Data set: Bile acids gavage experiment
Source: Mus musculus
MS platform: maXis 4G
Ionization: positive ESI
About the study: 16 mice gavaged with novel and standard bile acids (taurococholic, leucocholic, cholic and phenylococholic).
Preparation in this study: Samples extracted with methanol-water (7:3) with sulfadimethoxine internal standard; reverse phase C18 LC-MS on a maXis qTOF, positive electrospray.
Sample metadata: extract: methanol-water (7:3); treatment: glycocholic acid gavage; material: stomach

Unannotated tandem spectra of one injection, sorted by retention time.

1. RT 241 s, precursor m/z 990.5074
197.126|0.07 226.122|0.16 245.133|0.05 325.185|0.12 339.204|0.09 343.193|0.09 354.180|0.24 372.186|0.25 373.191|0.12 377.182|0.15 378.188|0.08 389.213|0.06 432.189|0.05 434.200|0.05 443.247|0.11 450.233|0.05 453.293|0.05 468.275|0.05 472.210|0.05 490.269|0.11 501.240|0.11 502.247|0.08 563.300|0.05 586.335|0.12 597.306|0.09 614.327|0.90 615.333|0.30 681.380|0.09 682.399|0.07 711.390|0.05 779.367|0.05 794.475|0.19 795.478|0.07 973.482|0.06 988.518|0.10 990.500|1.00

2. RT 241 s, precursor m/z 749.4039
120.085|0.06 136.077|0.06 157.082|0.04 166.060|0.04 183.146|0.04 187.108|1.00 201.121|0.05 203.098|0.04 213.119|0.08 213.159|0.07 214.122|0.06 222.139|0.05 226.122|0.08 227.168|0.06 228.128|0.08 239.130|0.07 254.153|0.05 260.166|0.06 262.127|0.05 279.155|0.06 284.157|0.04 300.179|0.05 325.186|0.05 334.092|0.05 354.164|0.05 358.168|0.05 370.213|0.04 428.221|0.05 460.220|0.06 545.294|0.04 622.014|0.05 626.339|0.08 628.325|0.05 688.378|0.04 739.402|0.10 740.421|0.13

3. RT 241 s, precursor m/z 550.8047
84.049|0.06 86.100|0.06 120.083|0.05 129.104|0.06 136.081|0.06 143.081|0.06 147.080|0.06 157.105|0.06 185.091|0.06 186.130|0.07 211.145|0.10 214.153|0.10 217.136|0.11 229.118|0.06 229.155|1.00 230.157|0.20 240.103|0.05 243.138|0.06 245.129|0.07 256.159|0.07 261.118|0.07 270.186|0.06 280.165|0.07 293.193|0.05 298.169|0.07 315.161|0.08 316.181|0.22 370.204|0.07 440.201|0.06 440.238|0.06 457.234|0.13 505.260|0.12 516.267|0.06 526.320|0.13 542.317|0.09 548.341|0.07

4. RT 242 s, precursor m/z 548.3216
86.101|0.09 110.075|0.06 129.104|0.08 130.068|0.05 147.078|0.07 157.099|0.08 159.092|0.06 177.056|0.12 183.152|0.13 185.094|0.09 185.128|0.14 199.180|0.06 202.083|0.06 227.174|0.06 229.155|1.00 230.156|0.13 233.079|0.07 242.146|0.09 245.119|0.05 273.115|0.08 279.129|0.06 298.171|0.09 316.184|0.26 320.162|0.14 321.163|0.06 340.199|0.07 344.156|0.07 344.180|0.05 370.205|0.05 386.204|0.07 440.217|0.08 457.237|0.28 466.276|0.05 505.240|0.07 525.300|0.08 526.315|0.12

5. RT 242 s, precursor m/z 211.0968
105.037|1.00 106.038|0.12 107.048|0.05 149.066|0.10 204.958|0.05

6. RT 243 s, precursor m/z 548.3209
86.104|0.16 104.058|0.11 110.072|0.18 116.074|0.10 120.085|0.11 129.102|0.12 136.079|0.17 157.101|0.08 177.057|0.14 183.147|0.11 185.130|0.19 185.164|0.10 187.141|0.11 203.145|0.09 211.143|0.26 212.157|0.09 217.133|0.08 218.137|0.12 229.124|0.09 229.155|1.00 230.156|0.36 242.153|0.09 247.137|0.09 256.165|0.15 263.145|0.08 298.177|0.16 316.183|0.20 317.189|0.09 320.161|0.22 321.159|0.13 370.212|0.10 429.245|0.17 435.180|0.08 440.227|0.08 457.250|0.08 526.332|0.11

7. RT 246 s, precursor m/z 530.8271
84.087|0.07 86.101|0.22 101.075|0.08 110.075|0.25 120.085|0.09 131.120|0.40 159.094|0.14 183.149|0.16 197.129|0.10 208.099|0.10 211.143|0.22 214.154|0.33 225.123|0.22 226.121|0.15 237.132|0.08 240.097|0.14 241.097|0.07 242.150|1.00 243.152|0.17 251.150|0.18 257.122|0.08 269.160|0.86 270.161|0.09 272.122|0.12 285.120|0.08 322.174|0.16 350.217|0.07 353.180|0.08 368.223|0.21 369.227|0.07 370.204|0.37 371.210|0.08 419.279|0.06 447.271|0.15 465.283|0.06 481.315|0.08

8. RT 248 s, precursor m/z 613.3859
86.101|0.11 120.086|0.21 129.105|0.10 143.119|0.16 156.073|0.09 159.095|0.07 169.138|0.07 179.158|0.07 183.150|0.32 185.164|0.08 189.125|0.09 199.182|0.10 201.124|0.19 211.108|0.10 211.146|0.38 212.148|0.09 217.135|0.10 226.153|0.08 227.135|0.09 227.182|0.09 228.133|0.07 229.119|0.07 229.160|0.09 237.112|0.08 241.117|0.09 242.188|0.11 245.128|0.11 261.155|0.09 318.095|0.09 330.201|1.00 331.204|0.23 348.174|0.08 359.162|0.08 367.165|0.09 443.285|0.13 482.253|0.08

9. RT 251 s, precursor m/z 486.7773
84.053|0.04 129.106|0.05 130.054|0.15 147.078|0.43 148.082|0.05 171.116|0.03 173.129|0.05 177.058|0.06 178.060|0.04 199.180|0.05 211.144|0.04 217.133|0.13 229.120|0.04 233.159|0.05 239.114|0.09 240.098|0.05 242.150|0.06 245.122|0.05 246.143|0.12 257.123|0.11 263.139|1.00 264.145|0.07 270.179|0.03 344.200|0.05 352.196|0.05 353.187|0.07 354.183|0.05 370.206|0.21 376.219|0.05 394.203|0.03 465.283|0.06 466.260|0.05 471.261|0.03 472.248|0.06 483.300|0.06 484.289|0.04

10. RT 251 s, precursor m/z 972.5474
101.080|0.05 120.081|0.05 162.060|0.05 186.074|0.07 198.124|0.09 208.065|0.11 211.143|0.05 217.124|0.04 226.120|0.12 242.145|0.05 244.126|0.06 245.119|0.04 246.145|0.06 257.123|0.17 344.197|0.14 352.196|0.06 353.178|0.11 353.213|0.05 354.174|0.09 370.203|0.12 371.213|0.05 466.262|0.18 483.293|0.24 484.288|0.12 485.292|0.05 490.265|1.00 491.268|0.28 492.263|0.07 582.287|0.05 585.336|0.04 603.345|0.11 671.383|0.05 723.345|0.05 826.486|0.13 970.558|0.07 972.553|0.33

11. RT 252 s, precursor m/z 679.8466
86.101|0.06 129.106|0.07 136.077|0.45 147.079|0.07 159.094|0.06 166.090|0.08 171.151|0.36 172.158|0.05 183.148|0.20 187.105|0.08 199.145|1.00 200.149|0.08 201.122|0.08 203.122|0.07 208.063|0.09 211.141|0.11 213.123|0.13 229.150|0.08 243.137|0.08 245.111|0.21 261.121|0.08 308.197|0.05 314.172|0.05 317.185|0.11 362.205|0.28 363.209|0.09 374.208|0.07 478.230|0.07 499.256|0.15 499.756|0.06 500.216|0.06 500.263|0.05 580.781|0.13 581.277|0.08 647.359|0.06 679.853|0.14

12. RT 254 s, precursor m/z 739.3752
86.101|0.20 120.084|0.09 187.107|0.14 199.073|0.10 213.162|0.08 216.099|0.14 242.150|0.10 243.138|0.14 244.098|0.10 260.160|0.27 261.163|0.11 262.116|0.10 283.152|0.09 340.163|0.10 344.157|0.09 359.166|0.23 361.190|0.10 374.202|0.17 434.320|0.08 463.181|0.11 472.213|0.23 473.218|0.11 487.229|0.26 489.248|0.08 600.276|0.17 601.295|0.27 618.319|1.00 619.327|0.28 620.312|0.15 620.362|0.08 714.383|0.09 730.308|0.08 731.336|0.08 731.413|0.45 732.407|0.14 739.370|0.11

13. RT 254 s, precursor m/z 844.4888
86.100|0.11 129.102|0.15 136.076|0.20 177.053|0.15 183.116|0.13 187.108|0.09 187.143|0.10 190.053|0.12 198.120|0.08 199.184|0.10 201.128|0.17 207.068|0.11 215.137|0.14 242.148|0.10 243.137|0.10 245.130|0.23 260.109|0.30 265.152|0.19 359.166|0.22 360.178|0.13 364.181|0.15 370.203|0.12 374.209|0.10 377.182|0.14 441.197|0.08 463.179|0.27 488.208|0.09 488.238|0.09 490.271|0.18 494.197|0.08 505.240|0.09 601.303|0.20 618.324|1.00 619.319|0.39 620.325|0.16 844.500|0.22

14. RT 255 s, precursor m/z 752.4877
129.104|0.08 136.077|0.09 183.142|0.14 197.122|0.06 199.183|0.09 201.124|0.09 211.144|0.35 217.137|0.07 226.153|0.06 227.176|0.14 229.155|0.62 230.155|0.16 240.098|0.06 242.154|0.07 257.120|0.06 280.163|0.28 281.169|0.07 298.175|1.00 299.182|0.21 316.184|0.57 317.183|0.14 324.230|0.22 393.252|0.10 411.260|0.16 437.302|0.08 439.259|0.06 463.179|0.06 480.313|0.07 506.335|0.14 508.320|0.09 524.339|0.41 525.346|0.08 526.322|0.86 527.328|0.19 528.329|0.07 752.493|0.20

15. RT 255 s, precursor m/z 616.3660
98.064|0.15 110.073|0.08 120.089|0.06 126.059|0.12 129.110|0.06 136.078|0.33 144.105|0.07 146.062|0.06 174.057|0.05 183.150|0.58 184.157|0.09 195.116|0.11 197.127|0.15 201.116|0.05 211.144|0.49 214.155|0.16 217.129|0.05 233.128|0.35 242.146|0.20 261.122|0.37 262.121|0.06 263.138|0.14 290.177|0.05 292.198|0.05 308.192|0.07 309.176|0.15 330.188|0.06 344.172|0.05 355.233|0.09 358.181|0.05 359.166|0.05 406.236|0.33 407.235|0.07 503.284|1.00 504.284|0.31 616.371|0.09

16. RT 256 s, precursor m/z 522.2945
84.035|0.05 86.100|0.17 101.076|0.05 120.084|0.27 121.089|0.05 129.102|0.09 132.085|0.05 139.035|0.05 166.091|0.13 177.056|0.07 181.111|0.08 183.150|0.17 185.165|0.05 187.147|0.05 199.183|0.07 201.128|0.05 209.095|0.05 211.148|0.14 212.144|0.05 227.120|0.06 233.130|0.08 233.166|0.16 235.118|0.05 257.124|0.08 261.164|0.13 263.138|1.00 264.146|0.15 279.162|0.08 325.185|0.06 368.174|0.05 369.213|0.06 438.287|0.07 450.235|0.05 455.330|0.05 462.261|0.06 465.283|0.07

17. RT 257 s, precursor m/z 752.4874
86.102|0.06 120.083|0.14 129.107|0.11 157.140|0.06 161.094|0.06 177.053|0.14 183.150|0.16 201.128|0.08 211.142|0.18 227.180|0.08 228.170|0.06 229.152|0.43 263.136|0.08 280.164|0.21 281.172|0.05 298.173|1.00 299.177|0.20 300.178|0.06 316.186|0.46 324.231|0.13 353.188|0.06 393.246|0.06 411.263|0.13 437.307|0.06 441.189|0.06 442.201|0.06 462.257|0.08 496.344|0.09 508.313|0.07 524.342|0.30 525.349|0.07 526.322|0.85 527.326|0.28 621.381|0.08 639.401|0.07 752.481|0.08

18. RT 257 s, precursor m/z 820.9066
174.059|0.09 182.082|0.08 190.052|0.08 201.125|0.11 207.063|0.08 227.133|0.08 229.114|0.09 235.140|0.15 242.155|0.10 243.134|0.07 260.157|0.20 261.161|0.07 265.154|0.16 274.137|0.08 279.136|0.12 311.078|0.10 342.187|0.07 359.163|0.14 374.203|0.18 411.188|1.00 412.193|0.18 433.173|0.12 435.262|0.07 462.256|0.08 478.230|0.07 479.226|0.19 480.278|0.07 481.281|0.07 487.245|0.08 538.278|0.12 563.284|0.11 618.323|0.99 619.335|0.29 620.336|0.11 731.407|0.09 818.462|0.11

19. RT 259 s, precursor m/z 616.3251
86.103|0.11 101.073|0.13 132.105|0.10 211.142|0.08 217.135|0.10 218.138|0.08 226.119|0.55 242.148|0.32 243.109|0.21 243.139|0.21 245.127|0.16 260.161|0.28 262.111|0.08 263.137|0.09 339.164|0.09 354.173|0.64 355.186|0.12 357.177|0.18 359.173|0.29 374.201|0.20 376.200|0.22 389.213|0.13 467.262|0.09 470.201|0.10 471.193|0.10 473.254|0.26 487.232|0.31 488.224|0.12 501.243|0.55 502.247|0.16 503.285|0.18 584.271|0.12 586.330|0.18 597.305|0.12 601.301|0.18 614.329|1.00

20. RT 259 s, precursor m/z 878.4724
177.056|0.94 178.059|0.06 226.117|0.02 243.107|0.03 247.144|0.02 248.127|0.03 265.155|0.82 266.158|0.08 291.134|0.12 292.130|0.02 354.181|0.02 359.168|0.05 441.199|1.00 442.202|0.19 480.278|0.03 487.235|0.04 501.247|0.02 601.287|0.03 614.337|0.03 618.323|0.20 619.329|0.06 878.478|0.03

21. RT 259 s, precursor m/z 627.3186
120.084|0.06 131.115|0.06 147.080|0.06 165.055|0.09 182.084|0.22 211.147|0.12 217.138|0.27 226.117|0.26 240.099|0.05 242.150|0.11 245.127|0.35 246.134|0.18 257.124|0.19 325.189|0.07 329.152|0.27 330.154|0.09 344.201|0.05 354.177|0.10 358.171|0.09 380.194|0.06 426.201|1.00 427.208|0.32 470.217|0.05 471.255|0.07 482.236|0.05 487.226|0.06 501.247|0.10 539.288|0.08 582.308|0.06 599.315|0.13 600.307|0.11 614.323|0.17 615.342|0.05 618.325|0.06 619.326|0.09 627.318|0.06

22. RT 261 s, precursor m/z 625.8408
86.102|0.10 120.083|0.10 136.080|0.22 155.082|0.07 165.069|0.10 178.052|0.10 182.080|0.17 213.131|0.10 217.133|0.37 218.134|0.10 219.141|0.08 226.124|0.13 243.106|0.13 245.129|0.52 260.159|0.10 325.182|0.08 329.150|0.28 342.139|0.08 349.200|0.08 354.180|0.11 368.156|0.08 383.184|0.08 426.200|0.91 427.206|0.38 428.212|0.09 471.269|0.08 488.277|0.07 539.285|0.12 569.210|0.11 599.304|0.07 614.325|0.22 615.330|0.07 618.344|0.10 622.028|0.31 623.031|1.00 624.028|0.15

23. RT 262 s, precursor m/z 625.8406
101.074|0.06 102.056|0.05 116.080|0.04 120.084|0.09 131.117|0.07 136.078|0.05 161.090|0.05 177.032|0.05 177.057|0.06 182.059|0.04 198.127|0.05 208.053|0.09 211.143|0.05 213.115|0.07 217.097|0.05 217.132|0.09 245.127|0.17 259.139|0.05 264.142|0.05 273.123|0.05 300.193|0.06 324.178|0.05 343.197|0.05 386.208|0.05 426.195|0.27 482.271|0.04 487.236|0.05 498.272|0.06 554.290|0.05 564.293|0.05 567.271|0.05 586.356|0.05 612.229|0.05 622.030|0.61 623.030|1.00 624.034|0.30

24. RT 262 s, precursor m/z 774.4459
84.051|0.03 108.020|0.02 126.024|0.12 146.065|0.05 155.080|0.02 174.060|0.04 185.097|0.02 190.050|0.04 192.065|0.04 214.154|0.02 234.105|0.02 259.157|0.02 284.123|0.03 285.145|0.03 319.231|0.03 332.146|0.03 337.248|0.03 341.126|0.02 352.097|0.04 370.210|0.04 400.168|0.02 442.201|0.04 450.264|0.03 462.263|0.20 463.178|0.07 463.270|0.08 464.275|0.06 480.279|1.00 481.280|0.27 482.272|0.05 498.288|0.14 499.288|0.06 515.199|0.02 516.299|0.13 518.291|0.04 538.279|0.03

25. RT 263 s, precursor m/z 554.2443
86.102|0.13 110.075|0.08 120.084|0.09 126.020|0.05 129.103|0.11 148.005|0.17 148.969|0.06 156.079|0.08 177.056|0.07 184.072|0.07 184.156|0.06 187.143|0.06 197.131|0.07 201.130|0.06 209.108|0.07 212.116|0.06 227.180|0.05 243.103|0.06 243.171|0.06 245.105|0.05 245.129|0.05 253.164|0.06 269.975|0.05 294.148|0.05 387.695|0.08 395.243|0.07 462.269|0.06 493.245|0.07 502.265|0.07 506.193|0.05 533.194|0.06 536.234|0.53 537.231|0.11 538.230|0.12 539.245|0.06 554.244|1.00

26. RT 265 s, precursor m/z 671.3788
86.103|0.10 136.075|0.12 147.050|0.06 147.082|0.15 166.086|0.06 226.123|0.07 242.146|0.25 244.092|0.19 245.094|0.08 245.127|0.12 261.117|0.51 279.166|0.08 296.128|0.06 353.237|0.06 354.188|0.07 359.171|0.18 360.150|0.09 370.201|0.18 371.213|0.09 408.185|0.07 470.206|0.07 480.290|0.06 483.289|0.11 487.236|0.07 488.211|0.21 498.266|0.09 503.269|0.06 505.182|0.06 505.242|1.00 506.235|0.25 527.317|0.06 538.282|0.08 594.314|0.12 611.354|0.07 612.347|0.10 618.329|0.21

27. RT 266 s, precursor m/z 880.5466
129.108|0.07 162.063|0.06 211.145|0.12 228.171|0.06 229.152|0.30 242.149|0.28 280.165|0.08 298.177|0.45 299.178|0.10 316.187|0.28 327.238|0.06 339.201|0.08 355.232|0.18 356.235|0.06 424.251|0.08 424.288|0.08 452.290|0.16 487.232|0.06 511.329|0.07 521.310|0.09 526.319|1.00 527.328|0.36 539.319|0.15 565.365|0.23 566.379|0.06 618.328|0.16 619.324|0.10 624.403|0.06 625.406|0.06 634.393|0.11 639.412|0.10 640.415|0.08 652.403|0.53 653.402|0.21 878.466|0.06 880.553|0.55

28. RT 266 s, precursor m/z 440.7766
86.102|0.03 117.038|0.02 120.082|0.03 145.031|0.14 177.056|1.00 178.060|0.13 183.151|0.03 197.126|0.03 211.144|0.04 229.153|0.10 230.158|0.02 242.145|0.04 248.126|0.03 265.154|0.17 266.157|0.04 298.177|0.04

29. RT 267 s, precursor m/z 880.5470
174.056|0.10 183.149|0.09 201.126|0.07 208.059|0.07 211.150|0.10 214.151|0.07 228.174|0.14 229.156|0.18 242.148|0.28 280.158|0.07 298.172|0.44 316.184|0.28 317.188|0.09 327.239|0.13 339.200|0.09 355.233|0.24 442.256|0.09 452.281|0.14 526.322|1.00 527.326|0.34 528.322|0.06 539.314|0.13 540.304|0.08 565.373|0.16 566.353|0.06 584.341|0.06 617.258|0.13 618.319|0.07 619.312|0.07 624.392|0.06 634.388|0.06 639.400|0.08 640.403|0.09 652.402|0.59 653.415|0.14 880.548|0.46

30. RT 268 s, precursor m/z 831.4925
84.049|0.07 87.060|0.07 129.114|0.10 136.079|0.09 146.115|0.07 147.045|0.11 153.066|0.09 171.117|0.09 177.061|0.07 183.153|0.07 191.081|0.07 208.062|0.11 208.111|0.08 213.117|0.08 217.133|0.07 229.141|0.07 242.152|0.13 243.132|0.09 261.162|0.06 280.133|0.08 301.119|0.09 302.148|0.07 330.145|0.06 339.154|0.06 341.194|0.08 367.285|0.06 463.185|0.08 493.219|0.06 586.763|0.08 615.320|0.06 639.310|0.06 649.893|0.07 656.323|0.07 794.573|0.08 829.027|0.10 831.497|1.00

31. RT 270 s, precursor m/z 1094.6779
86.103|0.05 162.058|0.03 173.129|0.03 229.155|0.07 298.176|0.07 316.184|0.05 324.222|0.04 343.197|0.04 352.106|0.06 411.259|0.06 428.282|0.05 456.278|0.16 457.286|0.08 498.290|0.03 526.320|1.00 527.323|0.34 528.324|0.04 541.365|0.06 551.360|0.05 552.363|0.03 569.366|0.38 570.371|0.17 571.370|0.04 639.408|0.14 640.412|0.04 666.417|0.04 779.498|0.15 780.512|0.08 781.528|0.03 848.515|0.04 849.533|0.09 866.532|0.34 867.539|0.14 868.534|0.05 910.562|0.04 1094.682|0.68

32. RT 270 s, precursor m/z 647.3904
84.035|0.04 129.106|0.04 159.092|0.05 166.090|0.05 199.177|0.04 211.147|0.07 213.113|0.05 227.103|0.04 229.154|1.00 230.156|0.16 270.177|0.06 273.143|0.06 280.167|0.09 298.177|0.19 313.180|0.07 316.184|0.20 317.190|0.04 366.200|0.05 367.191|0.04 372.189|0.06 386.232|0.04 411.250|0.04 443.229|0.04 467.271|0.05 483.287|0.05 489.830|0.04 498.305|0.05 526.320|0.32 527.319|0.19 542.286|0.05 554.241|0.05 555.261|0.05 556.242|0.04 586.328|0.04 614.811|0.04 639.411|0.06

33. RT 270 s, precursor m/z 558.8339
86.104|0.17 87.104|0.08 97.030|0.05 110.076|0.10 129.107|0.13 132.077|0.06 136.079|0.16 141.070|0.05 157.139|0.15 159.090|0.07 171.121|0.07 173.130|0.07 183.153|0.07 185.131|0.10 186.128|0.05 187.146|0.07 211.146|0.10 215.143|0.07 229.153|1.00 230.156|0.15 231.163|0.10 244.164|0.07 263.136|0.11 267.135|0.06 272.161|0.05 286.171|0.07 298.174|0.21 316.188|0.21 317.114|0.05 325.193|0.07 343.195|0.10 386.193|0.05 388.208|0.05 438.277|0.07 456.288|0.10 548.320|0.06

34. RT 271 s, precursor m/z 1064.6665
201.124|0.03 208.072|0.03 229.155|0.06 298.173|0.05 313.181|0.06 316.191|0.07 355.238|0.03 382.201|0.03 411.263|0.05 413.285|0.03 426.264|0.19 427.271|0.06 480.274|0.03 511.363|0.09 526.321|1.00 527.326|0.32 528.311|0.03 539.295|0.04 539.352|0.38 540.359|0.10 561.279|0.03 636.407|0.03 639.418|0.16 640.398|0.03 721.484|0.03 723.445|0.04 749.496|0.13 750.492|0.05 808.533|0.08 818.513|0.08 819.494|0.03 836.525|0.36 837.521|0.19 838.526|0.07 974.961|0.03 1064.672|0.77

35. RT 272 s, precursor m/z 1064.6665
187.111|0.03 190.047|0.04 191.060|0.03 213.127|0.06 229.155|0.11 242.149|0.06 313.188|0.04 316.184|0.06 324.232|0.03 334.098|0.03 398.285|0.05 411.259|0.05 426.272|0.05 427.268|0.05 464.291|0.03 480.296|0.03 511.355|0.09 526.321|1.00 527.323|0.21 528.330|0.12 539.354|0.33 540.359|0.07 541.359|0.06 608.386|0.03 636.405|0.06 639.412|0.08 640.416|0.05 749.496|0.13 818.505|0.04 819.529|0.04 836.445|0.03 836.518|0.20 837.535|0.18 1004.017|0.03 1061.835|0.03 1064.676|0.79

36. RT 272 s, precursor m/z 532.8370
86.103|0.09 126.025|0.14 129.069|0.04 157.099|0.10 157.136|0.07 185.132|0.10 200.103|0.06 201.123|0.05 211.149|0.09 219.109|0.04 227.141|0.05 229.155|1.00 230.157|0.09 242.148|0.11 285.197|0.06 298.176|0.14 313.190|0.26 314.194|0.05 316.186|0.18 317.189|0.04 337.250|0.10 353.255|0.04 355.259|0.14 398.273|0.12 426.269|0.19 460.251|0.04 462.267|0.24 464.263|0.04 478.258|0.06 480.276|0.33 481.272|0.16 482.272|0.04 495.328|0.04 496.261|0.09 511.351|0.04 526.309|0.06

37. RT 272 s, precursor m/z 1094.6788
127.040|0.06 138.060|0.08 165.089|0.06 175.140|0.07 201.128|0.11 204.087|0.10 207.062|0.11 316.084|0.08 344.202|0.06 352.106|0.08 358.202|0.06 456.281|0.18 480.275|0.07 499.287|0.07 525.343|0.08 526.323|1.00 527.322|0.22 528.327|0.10 541.361|0.09 569.372|0.26 570.366|0.09 595.361|0.07 639.394|0.19 779.497|0.14 780.495|0.09 784.484|0.08 848.523|0.07 866.541|0.25 867.532|0.10 867.573|0.12 868.547|0.07 898.828|0.06 930.933|0.06 1007.156|0.06 1048.970|0.06 1094.684|0.74

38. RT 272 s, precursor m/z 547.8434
86.102|0.12 102.056|0.04 104.114|0.06 157.138|0.09 183.150|0.09 185.132|0.04 187.145|0.06 197.132|0.05 199.181|0.04 211.143|0.05 226.117|0.04 229.155|1.00 230.121|0.04 230.157|0.08 263.137|0.04 268.249|0.04 272.155|0.10 294.193|0.05 298.174|0.13 316.188|0.17 317.186|0.07 325.187|0.06 343.197|0.10 344.212|0.07 354.239|0.05 393.251|0.07 411.264|0.04 412.255|0.04 428.282|0.06 438.269|0.07 456.286|0.11 480.488|0.04 519.775|0.04 526.324|0.11 527.333|0.04 537.216|0.04

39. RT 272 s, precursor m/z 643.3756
154.097|0.02 172.109|0.04 173.096|0.02 179.048|0.03 183.150|0.02 185.092|0.07 200.102|0.08 207.065|0.02 211.143|0.03 229.155|1.00 230.159|0.14 231.162|0.02 268.164|0.03 280.165|0.05 285.189|0.02 296.162|0.05 298.176|0.10 312.190|0.03 313.186|0.09 316.188|0.23 317.190|0.02 338.174|0.02 367.196|0.04 411.268|0.03 426.272|0.03 438.226|0.02 455.263|0.02 495.241|0.03 512.284|0.04 526.320|0.14 527.326|0.03 572.242|0.02 625.348|0.03 626.370|0.03 634.379|0.02 639.398|0.03

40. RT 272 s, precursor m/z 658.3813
102.060|0.03 102.082|0.04 120.081|0.03 129.102|0.05 158.095|0.03 183.154|0.04 185.092|0.04 200.104|0.08 201.116|0.05 215.141|0.03 216.098|0.03 229.154|1.00 230.157|0.10 237.137|0.05 239.131|0.03 243.171|0.05 258.102|0.03 274.100|0.05 286.176|0.03 313.184|0.12 316.183|0.12 317.198|0.03 343.192|0.03 393.177|0.03 397.218|0.04 398.211|0.03 414.242|0.03 458.304|0.08 485.244|0.04 508.309|0.05 526.323|0.13 527.324|0.05 548.317|0.06 638.346|0.05 639.408|0.04 658.374|0.04
